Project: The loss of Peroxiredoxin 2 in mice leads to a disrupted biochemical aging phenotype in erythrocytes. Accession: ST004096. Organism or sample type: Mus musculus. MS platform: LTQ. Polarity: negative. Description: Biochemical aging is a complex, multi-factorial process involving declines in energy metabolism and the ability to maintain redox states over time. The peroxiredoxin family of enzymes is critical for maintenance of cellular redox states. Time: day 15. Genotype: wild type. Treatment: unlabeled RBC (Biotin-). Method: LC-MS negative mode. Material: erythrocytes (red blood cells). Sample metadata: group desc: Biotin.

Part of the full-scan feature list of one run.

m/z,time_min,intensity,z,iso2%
443.1,1.93,2.1e3,1,-
379.4,1.93,1.6e3,1,-
295.1,1.93,8.1e3,1,-
758.2,1.93,3.2e3,-,-
245.0,1.93,2.7e3,-,-
223.1,1.94,3.8e3,-,-
328.8,1.94,2.6e3,-,-
316.6,1.94,2.0e3,-,-
195.9,1.95,1.6e3,-,-
265.1,1.95,1.3e3,-,-
221.1,1.96,3.3e3,-,-
252.4,1.96,1.3e3,-,-
178.1,1.96,6.9e3,-,-
229.0,1.96,6.3e3,-,-
242.3,1.96,1.8e3,-,-
204.1,1.97,1.8e3,-,-
244.8,1.98,3.0e3,-,-
205.0,2.00,3.7e3,-,-
363.0,2.00,2.5e3,-,-
226.1,2.00,1.3e3,-,-
279.3,2.01,2.6e3,-,-
350.4,2.01,1.7e3,-,-
444.1,2.02,1.9e3,-,-
350.7,2.02,1.4e3,-,-
400.8,2.02,1.3e3,-,-
372.6,2.04,2.0e3,-,-
280.5,2.04,1.7e3,-,-
427.1,2.05,2.5e3,1,21
224.2,2.05,1.4e3,-,-
327.2,2.05,1.4e3,-,-
443.1,2.06,5.5e3,-,-
465.0,2.06,1.6e3,-,-
329.3,2.06,1.3e3,-,-
334.6,2.06,1.6e3,-,-
471.4,2.07,1.3e3,-,-
758.2,2.08,4.5e3,1,12
266.5,2.08,1.5e3,-,-
378.8,2.08,1.3e3,-,-
251.0,2.09,2.5e3,-,-
558.5,2.09,1.4e3,-,-
144.3,2.10,5.2e3,-,-
222.1,2.10,1.9e3,-,-
300.4,2.10,1.6e3,-,-
275.0,2.10,1.6e3,-,-
313.3,2.10,1.5e3,-,-
326.7,2.10,1.5e3,-,-
485.2,2.11,2.5e3,1,-
230.0,2.11,2.3e3,-,-
311.1,2.12,1.4e3,-,-
247.0,2.12,1.3e3,-,-
363.4,2.13,1.8e3,-,-
299.6,2.13,1.4e3,-,-
439.3,2.14,1.0e4,1,8
120.2,2.14,3.6e3,-,-
244.2,2.14,3.6e3,-,-
478.1,2.14,2.2e3,1,-
266.2,2.14,2.0e3,-,-
664.4,2.14,1.7e3,-,-
455.2,2.14,1.5e3,-,-
307.9,2.14,1.5e3,-,-
343.1,2.14,1.4e3,-,-
253.3,2.15,1.1e4,-,-
291.9,2.15,8.3e3,1,-
939.2,2.15,4.7e3,1,-
938.4,2.15,3.9e3,-,-
835.7,2.15,2.8e3,1,-
246.1,2.15,2.6e3,-,-
142.2,2.15,1.9e3,-,-
251.4,2.15,1.8e3,-,-
268.4,2.15,1.6e3,-,-
339.2,2.15,1.0e4,1,11
415.3,2.15,7.9e3,-,-
270.3,2.15,2.1e3,-,-
206.2,2.16,4.1e3,-,-
647.8,2.16,2.5e3,1,-
222.5,2.16,1.7e3,-,-
252.4,2.16,1.7e3,-,-
438.3,2.17,1.8e3,-,-
670.2,2.17,1.4e3,1,-
203.1,2.18,2.3e3,-,-
309.2,2.19,1.5e3,-,-
170.2,2.20,3.2e3,-,-
226.1,2.20,1.9e3,-,-
300.8,2.20,1.9e3,-,-
330.6,2.21,2.1e3,1,-
381.2,2.21,1.5e3,-,-
417.4,2.21,2.7e3,-,-
250.5,2.21,1.6e3,-,-
245.0,2.22,2.8e3,-,-
266.7,2.22,2.2e3,-,-
784.2,2.23,3.4e3,1,25
192.2,2.23,2.5e3,-,-
191.2,2.24,3.0e3,-,-
327.0,2.24,1.6e3,-,-
326.5,2.24,1.6e3,-,-
274.3,2.24,1.3e3,-,-
372.6,2.25,2.0e3,-,-
251.1,2.26,1.7e3,-,-
264.2,2.26,1.4e3,-,-
303.1,2.26,1.4e3,-,-
314.9,2.26,1.3e3,-,-
261.1,2.27,2.1e3,-,-
311.2,2.27,1.8e3,-,-
295.1,2.27,1.4e3,-,-
417.3,2.29,2.3e3,-,-
370.8,2.30,1.5e3,-,-
558.2,2.30,1.5e3,-,-
328.3,2.30,1.5e3,-,-
330.2,2.31,1.6e3,-,-
128.4,2.31,2.1e3,-,-
400.8,2.31,1.6e3,-,-
272.9,2.32,1.8e3,-,-
286.4,2.32,1.5e3,-,-
300.5,2.34,1.9e3,-,-
383.2,2.35,1.0e4,1,-
252.7,2.36,1.8e3,-,-
250.8,2.38,3.0e3,1,-
350.7,2.38,1.7e3,1,-
295.2,2.39,3.4e3,-,-
276.1,2.40,1.3e3,-,-
206.2,2.43,3.9e3,-,-
210.1,2.43,2.2e3,-,-
286.8,2.43,1.5e3,-,-
598.5,2.43,1.4e3,-,-
246.1,2.43,1.4e3,-,-
238.1,2.43,3.6e3,-,-
250.3,2.44,2.4e3,-,-
326.8,2.44,1.3e3,-,-
312.7,2.45,2.3e3,-,-
358.3,2.45,1.4e3,-,-
244.3,2.46,2.5e3,-,-
315.7,2.46,2.1e3,-,-
417.3,2.46,2.1e3,-,-
418.5,2.46,1.5e3,-,-
156.5,2.47,2.3e3,-,-
258.3,2.47,1.4e3,-,-
126.2,2.47,1.0e4,-,-
244.9,2.47,2.6e3,-,-
271.2,2.47,2.5e3,-,-
272.1,2.48,5.2e3,-,-
299.3,2.48,1.8e3,-,-
338.2,2.48,1.8e3,-,-
216.2,2.49,1.5e3,-,-
275.1,2.50,1.4e3,-,-
344.8,2.50,1.3e3,-,-
305.0,2.51,1.4e3,-,-
427.3,2.52,8.1e3,1,9
237.2,2.52,3.6e3,-,-
339.3,2.53,1.4e3,-,-
267.0,2.53,3.2e3,-,-
388.7,2.53,1.5e3,-,-
148.1,2.54,7.2e3,-,-
372.2,2.55,1.9e3,-,-
350.6,2.56,1.8e3,-,-
338.6,2.56,1.3e3,-,-
333.3,2.57,1.6e3,-,-
357.0,2.58,4.4e3,-,-
156.2,2.58,2.0e3,-,-
401.1,2.58,1.6e3,-,-
327.9,2.58,1.5e3,-,-
478.6,2.58,1.5e3,-,-
221.1,2.58,1.4e3,-,-
584.8,2.59,1.5e3,-,-
258.6,2.60,1.4e3,-,-
249.1,2.60,1.3e3,-,-
170.2,2.61,3.6e3,-,-
389.1,2.61,3.4e3,1,-
301.0,2.61,2.1e3,-,-
263.1,2.61,1.4e3,-,-
240.1,2.61,1.4e3,-,-
303.3,2.61,1.3e3,-,-
356.6,2.62,1.6e3,-,-
314.7,2.62,1.4e3,-,-
259.1,2.63,1.4e3,-,-
194.2,2.63,4.9e3,-,-
228.3,2.63,4.1e3,-,-
316.6,2.63,3.0e3,-,-
267.3,2.63,1.6e3,-,-
202.3,2.64,1.4e3,-,-
334.6,2.65,2.1e3,-,-
418.4,2.65,1.5e3,-,-
311.3,2.66,1.8e3,-,-
286.7,2.66,4.8e3,1,24
225.2,2.66,2.7e3,-,-
280.6,2.66,2.4e3,-,-
471.3,2.67,8.4e3,1,9
128.2,2.67,1.9e3,-,-
298.4,2.67,1.5e3,-,-
144.4,2.68,5.0e3,-,-
417.3,2.68,1.9e3,-,-
328.8,2.69,2.9e3,-,-
237.1,2.69,2.6e3,-,-
267.1,2.69,2.5e3,-,-
333.6,2.69,1.6e3,-,-
400.6,2.69,1.4e3,-,-
460.2,2.70,2.2e3,-,-
242.4,2.70,1.7e3,-,-
260.0,2.70,1.5e3,-,-
132.3,2.71,4.4e3,-,-
367.0,2.71,3.1e3,1,-
495.7,2.72,1.5e3,-,-
203.1,2.74,5.7e3,-,-
238.2,2.74,5.5e3,-,-
177.2,2.76,5.9e3,-,-
312.5,2.76,2.4e3,-,-
401.1,2.76,1.3e3,-,-
250.7,2.76,4.6e3,-,-
156.4,2.78,3.2e3,-,-
466.5,2.78,1.6e3,-,-
191.1,2.79,3.8e3,-,-
350.7,2.79,2.3e3,-,-
326.5,2.79,1.3e3,-,-
272.4,2.79,1.3e3,-,-
250.4,2.80,2.3e3,-,-
220.2,2.80,1.7e3,-,-
266.3,2.80,1.4e3,-,-
515.4,2.81,7.5e3,-,-
413.3,2.81,3.9e3,1,29
329.1,2.81,2.4e3,-,-
226.2,2.81,1.6e3,-,-
434.7,2.82,1.5e3,-,-
514.7,2.82,1.4e3,-,-
500.7,2.83,1.4e3,-,-
338.8,2.84,1.4e3,-,-
212.3,2.85,4.6e3,-,-
372.2,2.85,1.7e3,-,-
329.7,2.85,1.4e3,-,-
326.8,2.86,1.6e3,-,-
223.1,2.88,6.8e3,-,-
224.1,2.88,2.1e3,-,-
298.1,2.88,3.6e3,-,-
144.3,2.88,3.5e3,-,-
242.3,2.88,2.3e3,-,-
643.8,2.88,1.9e3,-,-
371.8,2.88,1.7e3,-,-
358.3,2.88,1.4e3,-,-
421.1,2.89,1.1e4,1,18
494.9,2.89,5.4e3,1,-
641.0,2.89,4.4e3,-,-
641.9,2.89,3.5e3,1,-
233.3,2.89,3.5e3,-,-
329.2,2.89,3.5e3,-,-
285.1,2.89,2.3e3,-,-
299.2,2.89,2.2e3,-,-
496.8,2.89,2.0e3,-,-
251.6,2.89,1.5e3,-,-
245.8,2.90,1.5e4,1,7
282.0,2.90,1.5e4,-,-
419.1,2.90,1.4e4,1,-
236.0,2.90,1.3e4,1,26
243.2,2.90,9.1e3,-,-
296.0,2.90,4.6e3,-,-
232.0,2.90,3.4e3,-,-
821.0,2.90,3.4e3,1,-
216.1,2.90,3.0e3,-,-
823.0,2.90,2.3e3,-,-
293.9,2.90,2.2e3,-,-
934.4,2.90,2.1e3,-,-
349.1,2.90,1.7e3,-,-
863.0,2.90,1.6e3,-,-
300.3,2.90,1.6e3,-,-
235.2,2.90,7.1e3,-,-
639.9,2.90,4.6e3,-,-
311.4,2.90,2.7e3,-,-
363.6,2.90,1.8e3,-,-
128.1,2.90,1.8e3,-,-
327.3,2.90,1.7e3,-,-
293.6,2.90,1.7e3,-,-
434.9,2.90,1.6e3,-,-
310.3,2.90,1.4e3,-,-
818.9,2.91,2.7e3,-,-
178.2,2.92,8.1e3,-,-
413.2,2.92,3.7e3,1,-
385.1,2.92,2.0e3,-,-
251.1,2.92,1.5e3,-,-
617.7,2.92,1.3e3,1,-
367.7,2.93,1.9e3,-,-
365.3,2.93,1.4e3,-,-
559.4,2.93,6.7e3,1,-
194.2,2.93,2.6e3,-,-
338.5,2.93,1.6e3,-,-
156.4,2.96,3.0e3,-,-
220.4,2.96,1.3e3,-,-
424.0,2.96,1.3e3,-,-
372.2,2.96,1.3e3,-,-
373.4,2.96,1.9e3,-,-
202.3,2.97,6.5e3,-,-
189.1,2.97,3.7e3,-,-
328.8,2.97,3.1e3,-,-
440.5,2.98,1.7e3,-,-
426.1,2.98,1.3e3,-,-
264.7,2.99,1.4e3,-,-
311.2,2.99,2.2e3,-,-
443.8,2.99,1.6e3,1,-
259.4,2.99,1.3e3,-,-
365.7,3.00,2.5e3,-,-
261.2,3.00,1.5e3,-,-
252.4,3.00,1.5e3,-,-
344.7,3.01,1.3e3,-,-
268.3,3.02,2.4e3,-,-
248.1,3.02,1.6e3,-,-
250.8,3.03,4.4e3,-,-
340.9,3.03,1.5e3,-,-
516.8,3.03,1.4e3,-,-
373.4,3.03,1.4e3,-,-
603.4,3.04,5.3e3,1,18
300.6,3.04,2.4e3,-,-
370.8,3.04,1.4e3,-,-
314.3,3.04,1.4e3,-,-
280.4,3.05,2.0e3,-,-
356.5,3.05,1.9e3,-,-
350.5,3.06,1.8e3,-,-
315.8,3.06,1.4e3,-,-
418.0,3.06,1.3e3,-,-
311.2,3.06,6.5e3,-,-
312.4,3.06,3.8e3,-,-
334.6,3.06,2.5e3,-,-
286.3,3.06,1.4e3,-,-
520.6,3.06,1.3e3,-,-
330.6,3.07,2.3e3,-,-
434.7,3.07,1.3e3,-,-
228.1,3.08,7.6e3,-,-
333.5,3.08,2.0e3,-,-
365.2,3.08,1.4e3,-,-
321.6,3.08,1.4e3,-,-
404.0,3.08,1.3e3,-,-
229.0,3.09,9.2e3,-,-
385.2,3.09,4.0e3,1,-
389.2,3.10,1.5e3,-,-
329.4,3.12,2.7e3,-,-
291.1,3.12,1.4e3,-,-
327.9,3.12,5.2e3,-,-
322.6,3.12,1.4e3,-,-
307.0,3.12,1.3e3,-,-
486.0,3.13,1.4e4,-,-
287.8,3.13,1.3e4,1,-
303.6,3.13,1.2e4,1,-
305.6,3.13,1.1e4,1,8
462.2,3.13,1.1e4,1,13
280.0,3.13,6.1e3,-,-
278.1,3.13,5.0e3,-,-
507.1,3.13,4.8e3,1,-
511.0,3.13,4.7e3,1,-
316.6,3.13,4.1e3,-,-
302.4,3.13,2.3e3,-,-
338.4,3.13,2.2e3,-,-
341.7,3.13,2.0e3,-,-
363.1,3.13,1.4e3,-,-
509.0,3.14,8.8e3,1,-
289.8,3.14,7.5e3,1,-
647.4,3.14,7.1e3,1,-
325.8,3.14,5.9e3,-,-
218.1,3.14,2.5e3,-,-
773.7,3.14,2.1e3,1,-
775.8,3.14,1.6e3,1,-
777.8,3.14,1.5e3,1,-
309.4,3.14,1.4e3,-,-
385.2,3.14,6.7e3,-,-
327.1,3.14,3.4e3,-,-
343.9,3.14,2.4e3,-,-
431.0,3.14,1.6e3,-,-
409.4,3.14,1.6e3,-,-
592.5,3.14,1.4e3,-,-
224.2,3.14,1.4e3,-,-
409.8,3.15,2.6e3,-,-
192.1,3.15,2.1e3,-,-
411.7,3.15,1.6e3,-,-
410.9,3.15,1.4e3,-,-
425.9,3.15,1.3e3,-,-
300.3,3.15,1.3e3,-,-
274.4,3.16,2.1e3,-,-
315.2,3.17,2.2e3,-,-
339.3,3.17,1.5e3,-,-
342.9,3.17,1.4e3,-,-
330.5,3.17,2.3e3,-,-
312.3,3.18,2.2e3,-,-
412.7,3.18,1.3e3,-,-
462.2,3.19,6.6e3,1,13
439.3,3.20,1.4e3,-,-
400.1,3.21,1.6e3,-,-
517.5,3.21,1.5e3,1,-
363.4,3.22,2.0e3,-,-
691.1,3.22,1.8e3,1,-
324.8,3.22,1.4e3,-,-
403.9,3.22,1.3e3,-,-
385.1,3.23,2.3e3,-,-
492.1,3.23,1.9e3,1,-
474.9,3.23,1.4e3,-,-
192.3,3.24,2.7e3,-,-
295.2,3.24,2.4e3,-,-
266.6,3.24,2.3e3,-,-
470.3,3.24,1.8e3,-,-
314.6,3.24,1.8e3,-,-
309.1,3.24,1.5e3,-,-
268.3,3.24,1.4e3,-,-
197.1,3.25,6.6e3,-,-
218.2,3.26,2.1e3,-,-
400.7,3.26,1.9e3,-,-
341.1,3.26,1.7e3,-,-
366.6,3.26,1.3e3,-,-
